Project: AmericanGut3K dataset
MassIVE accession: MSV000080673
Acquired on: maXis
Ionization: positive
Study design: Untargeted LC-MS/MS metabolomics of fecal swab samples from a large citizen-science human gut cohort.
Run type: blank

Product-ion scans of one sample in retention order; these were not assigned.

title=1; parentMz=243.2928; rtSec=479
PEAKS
85.1023 = 999
169.1519 = 284
169.2015 = 268
216.0877 = 219
226.1880 = 162
161.0449 = 154
174.0565 = 154

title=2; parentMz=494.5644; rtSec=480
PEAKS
494.5709 = 999
98.9823 = 118
439.7198 = 99
147.1189 = 65
89.0567 = 63
242.2925 = 63
435.3594 = 60
288.8142 = 46
191.1822 = 41
311.2972 = 41

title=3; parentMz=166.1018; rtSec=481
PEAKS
166.0979 = 999
124.0882 = 615
125.0827 = 175
142.9732 = 55
136.1081 = 35
81.0689 = 32

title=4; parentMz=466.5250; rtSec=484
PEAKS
368.7454 = 999
149.0967 = 949
227.0175 = 924
342.9830 = 824
128.9898 = 799
405.1974 = 700
463.8423 = 700
464.3162 = 700
196.9294 = 649
227.2019 = 649
166.0892 = 574
287.2261 = 549
107.9667 = 524
168.0392 = 524
271.3167 = 500
80.9446 = 474
195.1199 = 474
208.0650 = 425
223.0618 = 425
311.8176 = 425
386.9799 = 400

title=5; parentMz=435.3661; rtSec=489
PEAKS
98.9845 = 999
116.9934 = 195
433.3194 = 103
267.1664 = 95
169.0343 = 93
133.0911 = 88
195.1238 = 85
198.9879 = 81
85.0648 = 73
171.1483 = 71
148.9556 = 66
116.9684 = 59
433.2567 = 56
126.0228 = 51
180.9637 = 51
213.0068 = 51
281.1043 = 51
415.2121 = 51
433.3640 = 51
154.1236 = 49
164.9750 = 49
232.9948 = 46
348.1064 = 46

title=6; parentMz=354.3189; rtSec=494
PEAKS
331.3039 = 999
354.3171 = 646
332.2929 = 313
313.2918 = 271
95.0172 = 165
349.3158 = 130
129.0683 = 117
117.0707 = 112
97.0562 = 108
237.1691 = 104
350.3088 = 104
251.2720 = 90
77.0053 = 84
121.9436 = 73
113.0774 = 71
314.3081 = 68
315.3006 = 64
101.0585 = 62
259.2160 = 60
335.3017 = 60
91.0568 = 57
131.0901 = 57
310.3088 = 57
311.3060 = 57
79.0248 = 55
86.0325 = 55
147.0844 = 53
197.0799 = 53

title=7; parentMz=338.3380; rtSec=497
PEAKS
125.1328 = 999
100.0782 = 820
97.1007 = 794
130.0229 = 794
247.2380 = 794
84.0903 = 743
83.0848 = 692
92.0563 = 692
277.1496 = 666
126.0996 = 615
203.8807 = 589
223.1517 = 589
309.8979 = 589

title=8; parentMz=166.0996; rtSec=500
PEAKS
124.0862 = 999
166.0970 = 650
148.0911 = 100
94.0671 = 73
149.0205 = 73
150.0637 = 73
124.0643 = 56
149.0704 = 51

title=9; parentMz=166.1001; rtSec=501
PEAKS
166.0983 = 999
124.0860 = 897
84.0457 = 160
124.1147 = 63
120.0827 = 58

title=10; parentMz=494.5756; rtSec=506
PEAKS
98.9842 = 999
328.1928 = 400
421.8308 = 400
465.9549 = 386
187.0324 = 360
267.3227 = 360
229.0415 = 333
492.5471 = 333
313.0932 = 320
239.0918 = 306
248.8576 = 306
131.0836 = 293
100.1212 = 280
478.5265 = 280
225.2216 = 266
492.2739 = 266
453.3462 = 253
491.2873 = 253
151.1445 = 240
119.0881 = 226
308.1099 = 213

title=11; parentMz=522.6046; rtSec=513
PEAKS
520.5850 = 999
190.9001 = 313
115.0743 = 303
227.1781 = 282
301.0344 = 272
162.9048 = 252
317.3399 = 252
171.0157 = 242
198.1013 = 232
310.3062 = 222
255.1210 = 212
308.8395 = 212
340.1354 = 212
363.8116 = 212
445.3431 = 192
464.2602 = 192
268.2305 = 182
417.0211 = 161
460.8067 = 161

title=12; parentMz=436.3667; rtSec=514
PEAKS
98.9839 = 999
116.9937 = 108
396.4750 = 86
267.1760 = 71
433.2856 = 56
100.9901 = 33
242.2844 = 33
197.0116 = 32
214.0059 = 31
318.1007 = 31
434.2942 = 30
168.0384 = 29
237.1814 = 28
260.0501 = 28
197.1489 = 24
215.0022 = 24
99.1167 = 23
249.0123 = 22
270.9836 = 22
317.2087 = 22
393.1854 = 22

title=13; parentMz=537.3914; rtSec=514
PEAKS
282.2831 = 999
117.0901 = 225
299.2983 = 173
520.0096 = 151
233.1692 = 145
285.0149 = 136
535.3931 = 136
371.1106 = 117
282.2404 = 114
204.1517 = 105
204.0210 = 102
223.0610 = 102
305.2339 = 102
154.0865 = 96
157.1057 = 96
181.1001 = 92
483.3005 = 92
523.5234 = 92
302.2162 = 89
282.6905 = 86
158.1214 = 83
257.1912 = 83
286.0047 = 83
357.0636 = 80
240.8843 = 77
87.0454 = 74
498.8252 = 74
447.3041 = 71

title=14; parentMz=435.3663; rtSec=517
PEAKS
98.9841 = 999
116.9970 = 123
267.1718 = 51
152.1246 = 42
433.2914 = 41
100.9907 = 27
201.0004 = 27
224.8863 = 27
169.1290 = 26
248.1677 = 26
433.0087 = 25

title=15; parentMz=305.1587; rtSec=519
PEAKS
305.1579 = 999
280.8999 = 101
179.0759 = 91
302.8700 = 78
303.2365 = 75
303.1447 = 71
242.0997 = 52

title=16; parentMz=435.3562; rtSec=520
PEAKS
98.9840 = 999
116.9943 = 149
267.1696 = 36
433.2932 = 33
229.0062 = 31
195.9866 = 25
194.9941 = 23
421.3119 = 23
315.0161 = 22
378.2189 = 22
433.0695 = 21

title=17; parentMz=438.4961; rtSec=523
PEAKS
98.9854 = 999
343.7930 = 171
116.9957 = 155
352.7969 = 155
377.1429 = 155
213.0518 = 144
250.0116 = 144
267.1432 = 118
436.3323 = 112
117.9984 = 91
436.4929 = 86

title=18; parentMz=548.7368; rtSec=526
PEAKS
117.0901 = 999
175.1330 = 922
233.1739 = 276
546.4896 = 186
177.1301 = 183
425.3201 = 141
358.8189 = 103
115.0747 = 96
137.1049 = 96
495.0090 = 93
287.1053 = 90
162.9059 = 84
213.1416 = 84
135.1014 = 80
291.2231 = 80
546.3696 = 80
320.2989 = 74
349.2726 = 74
176.1427 = 71
183.0602 = 71
400.7439 = 71
406.2991 = 71
101.0978 = 67
183.9859 = 67
215.1571 = 67
294.2442 = 67
349.2509 = 64
350.2491 = 64

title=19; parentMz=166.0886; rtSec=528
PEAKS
124.0853 = 999
92.0503 = 79
125.0664 = 73
84.0417 = 60
123.0890 = 57
148.0876 = 49
83.0601 = 43

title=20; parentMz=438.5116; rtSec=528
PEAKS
438.5056 = 999
98.9821 = 221
116.9949 = 43
436.3640 = 33
82.0741 = 32
173.0226 = 27
87.0443 = 23
232.9861 = 21
230.0016 = 20
242.1517 = 20
436.2484 = 20
377.1586 = 19
414.8561 = 19

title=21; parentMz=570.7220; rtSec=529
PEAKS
570.7165 = 999
87.0439 = 247
568.5676 = 243
438.3092 = 182
300.2862 = 162
195.1020 = 138
344.7780 = 129
564.7971 = 129
328.3194 = 125
399.2544 = 125
567.5840 = 125
567.9639 = 125
357.9042 = 121
562.3640 = 121
331.1973 = 117
205.0355 = 113
282.3000 = 109
551.6095 = 109
567.3713 = 109
227.9031 = 105
272.1957 = 105
81.0283 = 101
191.1040 = 101
234.1720 = 101
257.9601 = 101
262.1283 = 101
212.0392 = 97
496.3410 = 97

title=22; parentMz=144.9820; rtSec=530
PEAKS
121.9672 = 999
104.0434 = 181
144.9823 = 150
103.0500 = 115
131.9613 = 70
87.0195 = 47

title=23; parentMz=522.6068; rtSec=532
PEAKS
520.5745 = 999
206.9165 = 692
387.3706 = 634
239.2374 = 557
442.3366 = 538
152.0649 = 519
270.3249 = 519
334.1257 = 519
210.9138 = 500
515.2241 = 500
191.8999 = 480
481.1398 = 461
102.0645 = 442
190.8978 = 442
242.2868 = 423
81.0319 = 404
439.8417 = 404
239.1305 = 384
405.1712 = 384
375.0090 = 365
288.0721 = 346
422.2226 = 346
468.3176 = 346
208.9082 = 327
254.0857 = 307
311.2982 = 307

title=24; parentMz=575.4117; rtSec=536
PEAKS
117.0907 = 999
186.1248 = 448
573.3824 = 412
233.1740 = 403
244.1700 = 306
175.1303 = 297
215.1441 = 171
488.3302 = 148
273.1823 = 135
389.2426 = 135
195.1481 = 122
573.1464 = 122
527.3730 = 119
573.0551 = 119
198.0144 = 116
557.2134 = 113
253.1791 = 110
233.1126 = 106
499.1040 = 106
233.1491 = 103
190.9073 = 100
351.2791 = 100
445.2643 = 100
187.1332 = 97
349.2628 = 97
242.9254 = 93
419.3113 = 93
572.5635 = 93

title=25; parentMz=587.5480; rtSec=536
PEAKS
587.5470 = 999
99.0402 = 92
558.0298 = 92
287.9482 = 88
244.1747 = 85
238.0946 = 74
273.1865 = 71
247.9356 = 67
123.0425 = 62
531.2402 = 62
586.0407 = 59
125.9963 = 57
233.1686 = 57
302.2034 = 57
292.9646 = 55
186.1282 = 52
244.0983 = 52
159.1256 = 50
447.2878 = 50
467.2895 = 50
145.0854 = 48
124.0859 = 47
334.2402 = 47
417.2440 = 45
585.4709 = 45
311.2891 = 43
371.7492 = 43
212.9818 = 42

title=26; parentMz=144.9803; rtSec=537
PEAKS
121.9659 = 999
144.9816 = 393
104.0469 = 289
118.0691 = 67
129.0376 = 54
131.9597 = 54
87.0179 = 40
103.9570 = 39
124.1000 = 33

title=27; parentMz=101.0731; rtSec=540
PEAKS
101.0692 = 999
100.0757 = 223
100.0501 = 55

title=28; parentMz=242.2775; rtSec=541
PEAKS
177.7926 = 999
187.1020 = 999
99.1161 = 743
160.0876 = 743
85.1004 = 641
218.8703 = 615
239.9874 = 487

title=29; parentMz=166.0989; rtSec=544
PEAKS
166.0969 = 999
124.0863 = 747
125.0848 = 80
148.0877 = 63
140.9420 = 34
123.0768 = 32
80.9438 = 27
124.1136 = 22
84.0447 = 19

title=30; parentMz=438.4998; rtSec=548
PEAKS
438.5021 = 999
98.9839 = 347
195.1291 = 50
421.3595 = 42
212.2328 = 40
145.0869 = 39
377.2708 = 39
379.1985 = 39
195.1738 = 38
99.9888 = 35
433.1643 = 35
180.8733 = 34
404.1186 = 34
87.0424 = 32
177.1627 = 30
267.1808 = 28
355.0444 = 27
236.8279 = 26
212.0434 = 24
329.1420 = 23
349.1573 = 23
121.1478 = 22
309.3295 = 22
436.4845 = 22

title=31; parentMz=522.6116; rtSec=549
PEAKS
190.9013 = 999
520.5958 = 588
520.3544 = 395
285.8083 = 379
327.2035 = 346
188.9048 = 290
211.0427 = 258
188.8811 = 234
210.9114 = 226
98.9834 = 218
509.4169 = 218
88.0489 = 209
466.5162 = 201
475.3064 = 201
519.5262 = 193
280.3086 = 185
482.0214 = 185
437.1947 = 177
164.0701 = 169
465.2724 = 169
516.7777 = 169
226.9232 = 161
345.2082 = 161
394.8229 = 153
401.2544 = 153
353.1558 = 145
503.3051 = 145
84.0407 = 137

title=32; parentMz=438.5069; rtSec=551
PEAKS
438.5035 = 999
98.9830 = 116
271.1014 = 31
199.1755 = 26
434.0822 = 25
107.0840 = 25
214.2536 = 23
282.9775 = 23
162.8800 = 21
121.1031 = 19
123.1145 = 19
149.0986 = 19
236.0290 = 17
215.2530 = 17
235.1401 = 17
344.0099 = 17
152.0076 = 16

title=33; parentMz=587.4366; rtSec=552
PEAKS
587.4412 = 999
233.1800 = 984
204.1581 = 785
175.1307 = 685
496.8523 = 570
584.2070 = 528
150.0973 = 514
584.5478 = 500
173.1110 = 485
87.0455 = 442
485.3059 = 442
176.1337 = 428
585.0604 = 414
175.0487 = 400
194.1321 = 385
313.1973 = 371
248.8463 = 342
270.3278 = 342
115.0749 = 328
165.1038 = 328
233.0242 = 314
367.2403 = 314
540.9859 = 314
568.4496 = 314
200.1116 = 300
241.8883 = 300
323.3002 = 300
353.0094 = 300

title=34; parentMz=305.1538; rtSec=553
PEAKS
305.1582 = 999
212.2397 = 67
203.0840 = 44
303.1476 = 36
303.1747 = 33
251.1342 = 30

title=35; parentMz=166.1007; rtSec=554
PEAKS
166.0977 = 999
124.0865 = 697
84.0453 = 88
148.0871 = 80
125.0890 = 57
125.0751 = 34
123.0628 = 33
83.0590 = 28
85.0428 = 26
150.0775 = 25
150.1075 = 22

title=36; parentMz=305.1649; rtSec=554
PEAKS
303.1474 = 999
89.0586 = 235
245.1661 = 235
209.8969 = 228
175.1269 = 220
213.2347 = 184
114.0614 = 176
113.0640 = 169
80.9461 = 154
80.9354 = 147
303.1012 = 147
91.0555 = 125
302.0688 = 117

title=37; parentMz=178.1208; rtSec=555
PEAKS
178.1222 = 999
119.0491 = 288
137.0731 = 86
138.0935 = 71
151.0967 = 71
135.0945 = 63
137.1023 = 60
138.0700 = 54
159.9435 = 54

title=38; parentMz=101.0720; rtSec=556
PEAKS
101.0710 = 999
100.0740 = 303
100.1093 = 56

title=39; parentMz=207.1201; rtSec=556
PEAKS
165.1134 = 999
124.0873 = 448
148.0876 = 391
150.0643 = 287
164.9049 = 110
179.0955 = 110
164.0827 = 107
152.0967 = 98
84.0409 = 85
190.1005 = 85
166.0970 = 82
125.0634 = 66
167.1034 = 57

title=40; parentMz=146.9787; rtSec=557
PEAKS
123.9640 = 999
146.9823 = 405
104.0446 = 259
133.9584 = 87
121.9657 = 44
133.9228 = 27
122.9735 = 26
107.0608 = 25
129.0284 = 25
130.0227 = 25

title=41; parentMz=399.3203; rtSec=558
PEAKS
190.9046 = 999
208.9219 = 891
147.0060 = 837
232.0918 = 810
360.8182 = 810
81.0693 = 783
233.0234 = 756
236.8965 = 729
104.0021 = 675
299.1582 = 675
137.0593 = 594
397.2943 = 594
191.9017 = 513
248.8792 = 513
352.7877 = 486
230.9864 = 459

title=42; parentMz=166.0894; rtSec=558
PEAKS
124.0875 = 999
148.0883 = 78
123.9859 = 43
149.0757 = 38
125.0742 = 32
84.0474 = 31
126.0226 = 26
138.0509 = 24

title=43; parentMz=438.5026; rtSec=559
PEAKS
438.5031 = 999
98.9851 = 223
100.9883 = 55
436.3697 = 37
227.2004 = 31
402.3515 = 30
420.2638 = 30
267.8747 = 29
85.0996 = 28
135.1180 = 28
158.1369 = 28
203.0643 = 28
284.2902 = 28
269.1626 = 27
269.7614 = 27
239.1287 = 26
270.3188 = 26
398.9988 = 26
116.9959 = 25
195.0999 = 25
315.1872 = 25
233.0240 = 24
95.0857 = 23
211.0071 = 22
124.0833 = 21
320.1387 = 21
418.4212 = 16
436.2861 = 16

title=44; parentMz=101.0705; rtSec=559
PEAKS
101.0712 = 999
100.0763 = 119

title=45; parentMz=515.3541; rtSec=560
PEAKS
515.3519 = 999
489.7516 = 87
143.9836 = 72
137.0616 = 68
182.8649 = 66
342.7681 = 62
498.0513 = 55
512.5012 = 55
190.8995 = 53
273.2523 = 51
287.0756 = 51
90.9764 = 49
372.7979 = 49
274.2775 = 45
191.9793 = 42
449.8943 = 42
513.4036 = 42
128.0884 = 40
309.7913 = 40
513.3176 = 40
182.8894 = 38
256.2597 = 36
272.9972 = 36
496.1317 = 36
218.9220 = 34

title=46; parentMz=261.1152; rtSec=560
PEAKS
245.1518 = 999
259.1675 = 962
135.0521 = 925
202.1299 = 814
189.0887 = 703

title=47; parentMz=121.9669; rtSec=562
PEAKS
121.9663 = 999
77.0391 = 59

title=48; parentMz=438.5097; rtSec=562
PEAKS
98.9833 = 999
116.9954 = 603
87.0453 = 293
321.1368 = 293
256.1146 = 284
227.9463 = 233
191.8993 = 215
248.1376 = 215
158.9626 = 207
401.2599 = 190
233.0283 = 172
269.0835 = 172
366.7953 = 164
421.3448 = 164

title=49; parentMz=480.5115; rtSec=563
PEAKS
480.5183 = 999
256.2661 = 127
465.3853 = 119
227.2109 = 72
97.1025 = 68
209.9124 = 59
255.2869 = 55
438.7712 = 51
190.9029 = 49
188.0875 = 47
228.2377 = 47
239.1252 = 47
296.1443 = 47
319.0126 = 47
431.9019 = 47
434.8368 = 47
478.3443 = 47
208.0485 = 45
419.2516 = 42
436.0293 = 42
475.3741 = 42
223.0269 = 40
412.0758 = 40
423.1952 = 40
467.6889 = 38
433.3713 = 36
312.9878 = 34
478.5291 = 34

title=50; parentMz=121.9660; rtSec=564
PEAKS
121.9652 = 999
96.0776 = 192

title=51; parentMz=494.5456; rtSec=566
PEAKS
158.9617 = 999
187.0366 = 866
229.2370 = 844
492.5424 = 844
98.9812 = 799
181.9841 = 755
492.8911 = 733
271.3071 = 688
315.2245 = 644
166.1000 = 600
232.0704 = 577
160.9628 = 555
475.0672 = 555
181.9546 = 533
208.9151 = 533
243.2803 = 533
270.3200 = 533
437.2054 = 533
492.5072 = 533
266.9831 = 511
330.9094 = 511
401.8235 = 511
453.3417 = 511
492.2427 = 511
429.2593 = 489
90.9765 = 466
162.0497 = 466
233.2215 = 466
